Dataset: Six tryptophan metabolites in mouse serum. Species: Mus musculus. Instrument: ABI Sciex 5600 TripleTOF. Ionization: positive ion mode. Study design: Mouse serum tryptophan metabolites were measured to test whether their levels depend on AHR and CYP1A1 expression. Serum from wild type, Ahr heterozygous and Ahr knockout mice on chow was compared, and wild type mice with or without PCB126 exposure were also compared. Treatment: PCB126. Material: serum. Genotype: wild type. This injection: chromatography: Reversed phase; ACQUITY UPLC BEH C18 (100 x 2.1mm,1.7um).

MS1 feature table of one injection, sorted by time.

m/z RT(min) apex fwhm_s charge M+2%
759.6450 9.54 1.2e3 12 - -
683.5817 9.54 1.1e3 12 - -
976.3989 9.54 1.1e3 10 - -
683.2777 9.54 9.5e2 14 - -
683.6798 9.54 8.0e2 12 - -
778.2102 9.54 5.8e2 12 - -
853.5991 9.54 5.6e2 14 - -
621.4365 9.54 4.9e2 10 - -
567.1496 9.54 4.5e2 24 - -
621.3444 9.54 3.8e2 12 - -
975.3950 9.54 3.8e2 10 - -
621.2554 9.54 3.5e2 12 - -
999.6918 9.54 3.4e2 10 - -
983.3847 9.54 2.7e2 12 - -
151.1116 9.54 9.5e1 14 - -
315.1438 9.58 1.9e2 14 - -
138.9781 9.58 1.2e2 14 - -
221.1161 9.62 1.5e2 12 - -
279.1605 9.66 2.1e2 10 - -
237.1486 9.66 2.1e2 29 - -
570.3904 9.66 1.6e2 24 - -
191.1068 9.66 1.6e2 10 - -
385.2201 9.66 1.4e2 21 - -
979.8148 9.66 1.3e2 12 - -
91.0136 9.66 7.8e1 24 - -
439.1956 9.70 4.6e2 10 - -
236.1681 9.70 2.4e2 76 - -
124.0864 9.70 2.3e2 173 - -
330.1999 9.70 2.0e2 12 - -
239.0898 9.70 1.6e2 21 - -
235.1321 9.70 1.4e2 33 - -
279.1830 9.70 1.2e2 24 - -
77.9980 9.70 8.9e1 21 - -
558.2490 9.74 9.0e2 12 - -
552.2321 9.74 7.2e2 12 - -
478.2643 9.74 7.1e2 12 1 -
568.2033 9.74 2.4e2 12 - -
460.2532 9.74 2.1e2 12 - -
531.3122 9.78 5.9e2 17 1 -
608.2229 9.78 2.5e2 10 - -
400.0826 9.82 4.0e2 12 - -
225.1484 9.82 1.2e2 14 - -
365.1962 9.82 1.1e2 12 - -
261.1703 9.86 1.6e3 10 - -
263.1254 9.86 6.0e2 10 - -
349.1850 9.86 2.2e2 14 - -
432.2717 9.86 2.0e2 17 - -
216.1303 9.86 1.5e2 36 - -
223.1326 9.90 3.7e2 21 - -
184.0585 9.90 2.7e2 33 - -
393.2982 9.90 2.2e2 29 - -
358.1970 9.90 2.1e2 10 - -
371.1000 9.90 2.0e2 36 - -
195.9122 9.90 1.7e2 45 - -
80.0490 9.90 1.1e2 19 - -
297.1684 9.94 3.8e2 12 - -
239.1636 9.94 2.7e2 10 - -
413.1792 9.94 1.6e2 14 - -
567.1948 9.98 3.5e2 12 - -
551.3414 9.98 1.6e2 17 - -
135.1163 10.02 2.2e3 7 - -
243.1595 10.02 2.0e3 10 1 -
261.1076 10.02 1.3e3 10 - -
181.1218 10.02 1.1e3 14 - -
284.1559 10.02 7.7e2 12 - -
171.1380 10.02 7.0e2 12 - -
369.1905 10.02 4.6e2 14 - -
341.2476 10.02 2.1e2 10 - -
229.1446 10.02 2.0e2 19 - -
195.1002 10.02 1.5e2 24 - -
255.0585 10.02 1.3e2 29 - -
56.0493 10.02 1.2e2 29 - -
109.1001 10.02 1.2e2 21 - -
265.1413 10.06 2.0e2 17 - -
253.1797 10.06 1.5e2 31 - -
239.0900 10.06 1.5e2 21 - -
448.3029 10.06 1.4e2 19 - -
157.1221 10.06 1.2e2 21 - -
337.1622 10.06 1.1e2 14 - -
136.1130 10.06 1.0e2 36 - -
249.1491 10.06 1.0e2 21 - -
311.1470 10.10 7.1e2 17 - -
396.2626 10.10 4.6e2 12 - -
932.0756 10.10 4.6e2 7 - -
327.1787 10.10 4.5e2 19 - -
251.1267 10.10 4.4e2 14 - -
97.9679 10.10 4.2e2 36 - -
820.8678 10.10 3.8e2 14 - -
382.2724 10.10 3.6e2 24 - -
316.1816 10.10 3.1e2 10 - -
257.2487 10.10 2.9e2 14 - -
241.8843 10.10 2.8e2 31 - -
439.1964 10.10 2.7e2 14 - -
341.1610 10.10 2.6e2 19 - -
209.1144 10.10 2.5e2 21 - -
193.1223 10.10 2.5e2 21 - -
253.1426 10.10 2.5e2 29 - -
99.9694 10.10 2.0e2 14 - -
275.8892 10.10 2.0e2 21 - -
53.8441 10.10 2.0e2 45 - -
336.1321 10.10 1.9e2 24 - -
115.0752 10.10 1.9e2 29 - -
100.9558 10.10 1.7e2 38 - -
161.0954 10.10 1.7e2 21 - -
302.1653 10.10 1.6e2 29 - -
85.9406 10.10 1.6e2 45 - -
476.2999 10.10 1.5e2 29 - -
79.0205 10.10 1.3e2 29 - -
90.5066 10.10 1.3e2 81 - -
975.4915 10.14 4.0e2 21 - -
315.1394 10.14 1.9e2 31 - -
125.0956 10.14 1.0e2 31 - -
185.1163 10.18 2.2e2 26 - -
138.9784 10.18 1.0e2 12 - -
389.2528 10.22 1.0e3 19 1 -
299.1457 10.22 6.6e2 21 - -
73.0280 10.22 4.0e2 10 - -
299.1123 10.22 3.5e2 14 - -
459.2571 10.22 2.8e2 38 - -
84.9943 10.22 1.8e2 59 - -
191.1282 10.26 1.6e3 10 - -
124.9647 10.26 5.5e2 185 - -
126.9646 10.26 4.8e2 140 - -
442.3401 10.26 3.1e2 26 - -
542.3906 10.26 3.0e2 21 - -
207.1378 10.26 2.9e2 10 - -
569.3893 10.26 2.8e2 19 - -
236.9394 10.26 2.7e2 10 - -
332.2138 10.26 2.7e2 10 - -
55.9339 10.26 2.6e2 178 - -
114.9706 10.26 2.5e2 24 - -
258.8877 10.26 2.4e2 24 - -
274.1708 10.26 2.0e2 26 - -
533.3291 10.26 2.0e2 36 - -
513.3196 10.26 1.6e2 17 - -
97.9988 10.26 1.2e2 12 - -
163.0758 10.26 1.2e2 36 - -
388.2407 10.26 1.2e2 33 - -
69.0104 10.26 1.1e2 33 - -
69.9931 10.26 1.1e2 45 - -
503.3064 10.30 6.0e2 17 - -
287.1452 10.30 3.0e2 12 - -
279.0933 10.30 1.6e2 24 - -
190.9337 10.30 1.5e2 21 - -
591.3700 10.30 1.5e2 12 - -
305.1566 10.30 1.1e2 12 - -
101.0595 10.30 1.0e2 45 - -
972.1501 10.38 1.7e3 12 - -
972.0395 10.38 1.3e3 10 - -
972.4847 10.38 1.3e3 14 - -
971.9293 10.38 8.4e2 14 3 -
972.7107 10.38 6.8e2 19 - -
775.3979 10.42 2.2e3 10 - -
932.4735 10.42 2.1e3 10 - -
775.4824 10.42 2.0e3 12 - -
932.5739 10.42 2.0e3 12 - -
775.3146 10.42 1.8e3 10 3 -
932.3740 10.42 1.6e3 10 - -
932.2749 10.42 1.6e3 10 2 -
775.2312 10.42 1.6e3 10 3 -
845.4300 10.42 1.5e3 10 1 -
935.5684 10.42 1.1e3 10 - -
932.1763 10.42 1.1e3 10 2 -
932.0767 10.42 1.0e3 7 1 -
935.7707 10.42 9.4e2 12 - -
775.7316 10.42 9.3e2 7 - -
934.6736 10.42 8.5e2 10 - -
932.8730 10.42 8.3e2 10 - -
934.4726 10.42 7.7e2 10 - -
425.1700 10.42 6.7e2 17 - -
775.1456 10.42 6.7e2 10 - -
715.9092 10.42 5.6e2 10 - -
935.2693 10.42 4.9e2 10 - -
383.1696 10.46 2.0e3 12 - -
383.2065 10.46 1.1e3 7 - -
483.3545 10.46 5.7e2 21 - -
395.2661 10.46 4.2e2 19 - -
344.1531 10.46 3.3e2 14 - -
426.3085 10.46 3.2e2 26 - -
500.3806 10.46 2.9e2 21 - -
313.9055 10.46 2.8e2 29 - -
233.1517 10.46 2.5e2 19 - -
108.0805 10.46 2.4e2 38 - -
520.3386 10.46 2.4e2 24 - -
415.2330 10.46 2.1e2 64 - -
81.9371 10.46 2.1e2 176 - -
291.1569 10.46 1.5e2 26 - -
96.9605 10.49 5.4e2 181 - -
122.0962 10.49 4.9e2 169 - -
371.2065 10.49 4.8e2 14 - -
295.1531 10.49 4.0e2 17 - -
293.1968 10.49 3.9e2 26 - -
475.2899 10.49 2.7e2 31 - -
235.1313 10.49 2.5e2 17 - -
194.1200 10.49 2.1e2 31 - -
142.9650 10.49 1.9e2 38 - -
323.1835 10.49 1.6e2 24 - -
60.0441 10.57 3.0e2 105 - -
361.1884 10.61 1.5e3 26 - -
980.3594 10.65 1.5e3 12 1 109
985.3534 10.65 1.1e3 19 - -
874.0343 10.69 2.2e3 17 1 109
973.7032 10.69 2.0e3 12 3 -
988.9334 10.69 2.0e3 7 - -
977.1395 10.69 1.9e3 24 - -
980.1451 10.69 1.7e3 17 3 -
877.4271 10.69 1.6e3 14 1 -
981.8015 10.69 1.6e3 17 3 -
977.4729 10.69 1.5e3 17 3 -
979.3629 10.69 1.5e3 14 - -
969.7989 10.69 1.5e3 19 - -
879.0316 10.69 1.4e3 10 - -
967.8313 10.69 1.4e3 10 - -
878.1279 10.69 1.4e3 14 1 -
877.1275 10.69 1.3e3 17 - -
877.5286 10.69 1.3e3 19 - -
988.0473 10.69 1.3e3 12 1 -
960.6934 10.69 1.3e3 14 - -
879.2233 10.69 1.3e3 12 - -
980.5813 10.69 1.2e3 17 3 -
794.4870 10.69 1.2e3 10 - -
978.5796 10.69 1.2e3 24 3 -
982.2505 10.69 1.2e3 17 - -
978.3575 10.69 1.1e3 17 3 -
981.0198 10.69 1.1e3 21 3 -
969.6030 10.69 1.1e3 12 - -
983.9063 10.69 1.1e3 17 - -
877.3276 10.69 1.1e3 19 2 -
879.6281 10.69 9.6e2 12 - -
982.5737 10.69 9.3e2 14 - -
828.4146 10.69 9.1e2 12 - -
985.5738 10.69 9.1e2 21 - -
984.2401 10.69 8.5e2 21 - -
984.0185 10.69 7.8e2 17 - -
876.3321 10.69 7.8e2 14 - -
794.5770 10.69 6.5e2 12 - -
989.0098 10.69 4.5e2 17 - -
935.6896 10.73 2.1e3 12 - -
935.5799 10.73 1.7e3 10 - -
319.1621 10.73 1.5e3 19 - -
978.4746 10.73 1.4e3 24 - -
880.5254 10.73 9.8e2 14 - -
367.2703 10.73 9.7e2 12 - -
984.4716 10.73 9.6e2 14 - -
236.1627 10.73 9.4e2 10 - -
878.2301 10.73 9.0e2 14 - -
983.4575 10.73 8.8e2 14 - -
966.2502 10.73 7.1e2 14 - -
989.2425 10.73 6.4e2 19 - -
813.4223 10.73 6.2e2 17 - -
961.0979 10.73 4.7e2 24 - -
952.6881 10.77 1.0e3 17 - -
258.1458 10.77 6.2e2 19 - -
984.3632 10.77 4.1e2 17 - -
980.9103 10.81 1.0e3 21 - -
387.2025 10.81 9.6e2 10 - -
986.9300 10.81 9.0e2 21 - -
426.2341 10.81 5.4e2 10 - -
974.2505 10.85 2.2e3 19 - -
971.5889 10.85 1.8e3 10 - -
966.7015 10.85 1.5e3 17 - -
966.4769 10.85 1.4e3 14 - -
986.5907 10.85 1.4e3 10 - -
874.2293 10.85 1.4e3 12 - -
966.8110 10.85 1.1e3 17 - -
683.3714 10.85 5.1e2 19 - -
967.0381 10.89 1.1e3 19 - -
977.2458 10.89 1.0e3 17 - -
976.7970 10.89 1.0e3 12 - -
980.6921 10.89 1.0e3 14 - -
978.3683 10.89 8.8e2 17 - -
567.2065 10.89 7.3e2 14 - -
383.2051 10.93 2.1e3 12 - -
257.1744 10.93 1.6e3 7 - -
325.1636 10.93 1.5e3 7 - -
533.3272 10.97 2.2e3 10 - -
569.2127 10.97 1.5e3 10 - -
570.2180 10.97 1.3e3 10 - -
265.1417 10.97 3.0e2 10 - -
389.2531 11.01 5.9e2 12 - -
243.1207 11.01 5.1e2 7 - -
309.2284 11.01 4.4e2 10 - -
233.1155 11.01 3.0e2 12 - -
459.2614 11.01 2.8e2 7 - -
244.1920 11.01 2.8e2 12 - -
323.1835 11.01 2.5e2 31 - -
426.3051 11.01 2.5e2 14 - -
89.9392 11.01 2.3e2 81 - -
115.9635 11.01 1.5e2 31 - -
250.1789 11.01 1.5e2 29 - -
112.9556 11.05 8.9e2 102 - -
331.2098 11.05 7.5e2 12 - -
237.1492 11.05 7.5e2 12 - -
261.1103 11.05 3.9e2 10 - -
484.3508 11.05 3.6e2 24 - -
82.9964 11.05 3.0e2 88 - -
53.0147 11.05 2.9e2 33 - -
217.1060 11.05 2.5e2 29 - -
81.9371 11.05 2.0e2 31 - -
90.5068 11.05 1.2e2 12 - -
55.0074 11.09 2.3e2 21 - -
307.1871 11.09 1.7e2 12 - -
982.7047 11.13 1.7e3 14 - -
981.8142 11.13 1.7e3 12 - -
984.3658 11.13 1.6e3 7 1 -
988.0275 11.13 1.5e3 7 - -
986.9221 11.13 1.2e3 10 - -
987.1420 11.13 1.1e3 7 - -
883.9332 11.13 1.1e3 10 - -
985.0339 11.13 9.1e2 7 - -
986.2535 11.13 7.8e2 10 - -
988.5851 11.13 7.5e2 7 - -
986.4759 11.13 7.1e2 7 - -
583.2575 11.13 6.5e2 14 1 -
989.4759 11.13 6.0e2 12 - -
990.5820 11.13 5.7e2 12 - -
884.3351 11.13 5.3e2 10 - -
983.8150 11.13 5.2e2 10 3 -
987.5904 11.13 4.8e2 10 3 -
984.0350 11.13 4.7e2 21 - -
991.9154 11.13 4.0e2 17 - -
994.4670 11.13 3.4e2 12 - -
992.1412 11.13 3.4e2 12 1 -
993.6902 11.13 3.1e2 12 - -
991.1402 11.13 3.1e2 14 - -
932.5559 11.17 2.3e2 19 - -
253.1427 11.21 1.5e3 12 - -
441.2097 11.21 9.8e2 14 - -
401.2164 11.21 7.7e2 12 - -
231.1593 11.21 2.3e2 21 - -
68.9931 11.21 2.2e2 36 - -
512.3460 11.21 2.0e2 24 - -
277.1424 11.25 1.2e3 19 1 -
373.2221 11.25 8.3e2 17 1 -
365.1942 11.25 8.3e2 21 - -
255.1605 11.25 7.3e2 21 - -
389.2525 11.25 6.9e2 19 - -
313.1614 11.25 6.2e2 17 - -
122.9637 11.25 6.0e2 107 - -
96.9604 11.25 5.2e2 76 - -
958.4452 11.25 4.9e2 21 - -
243.1201 11.25 4.8e2 14 - -
293.1968 11.25 4.1e2 14 - -
368.2694 11.25 3.8e2 26 - -
186.9564 11.25 3.5e2 19 - -
454.3065 11.25 3.2e2 26 - -
117.9343 11.25 2.9e2 21 - -
999.1178 11.25 2.6e2 12 - -
61.0392 11.25 2.5e2 36 - -
211.0946 11.25 2.4e2 24 - -
371.2054 11.25 2.2e2 29 - -
140.0677 11.25 2.1e2 31 - -
172.9768 11.25 2.0e2 24 - -
108.0805 11.25 1.8e2 26 - -
125.9857 11.25 1.6e2 24 - -
116.0699 11.25 1.2e2 19 - -
309.2282 11.29 5.0e2 36 - -
299.1453 11.29 4.4e2 17 - -
409.2804 11.29 4.4e2 24 - -
505.3364 11.29 4.1e2 19 - -
445.2775 11.29 3.8e2 17 - -
426.3134 11.29 3.5e2 14 - -
128.9511 11.29 3.0e2 81 - -
511.3477 11.29 2.8e2 17 - -
84.9594 11.29 2.7e2 124 - -
470.3332 11.29 1.9e2 21 - -
159.9634 11.29 1.6e2 12 - -
197.0792 11.33 2.7e2 17 - -
56.0116 11.33 1.4e2 31 - -
392.2280 11.37 6.0e2 10 - -
275.1257 11.37 4.0e2 14 - -
351.2383 11.37 3.3e2 21 - -
371.1041 11.37 2.8e2 12 - -
261.1102 11.37 1.9e2 10 - -
511.3039 11.37 1.7e2 12 - -
673.2313 11.41 1.9e3 12 1 -
487.3045 11.41 1.1e3 10 1 -
509.2870 11.41 8.3e2 14 - -
428.1151 11.41 7.4e2 10 - -
71.9289 11.41 3.3e2 31 - -
110.0085 11.41 2.9e2 21 - -
67.0214 11.41 2.3e2 93 - -
375.2030 11.45 1.2e3 14 1 -
55.0092 11.45 2.2e2 21 - -
812.0663 11.52 9.7e2 7 - -
843.8578 11.60 3.1e2 26 - -
114.9701 11.60 3.1e2 21 - -
113.9630 11.64 4.1e2 40 - -
329.1570 11.64 3.4e2 62 - -
366.1413 11.68 4.7e2 31 - -
878.1169 11.68 4.3e2 17 - -
797.0101 11.68 2.9e2 21 - -
937.1313 11.68 2.2e2 17 - -
432.2800 11.72 1.2e3 10 - -
141.9585 11.72 5.8e2 69 - -
158.9615 11.76 1.9e3 55 - -
335.1293 11.76 4.1e2 26 - -
513.3197 11.76 4.0e2 26 - -
511.3051 11.76 4.0e2 14 - -
309.1698 11.76 3.2e2 19 - -
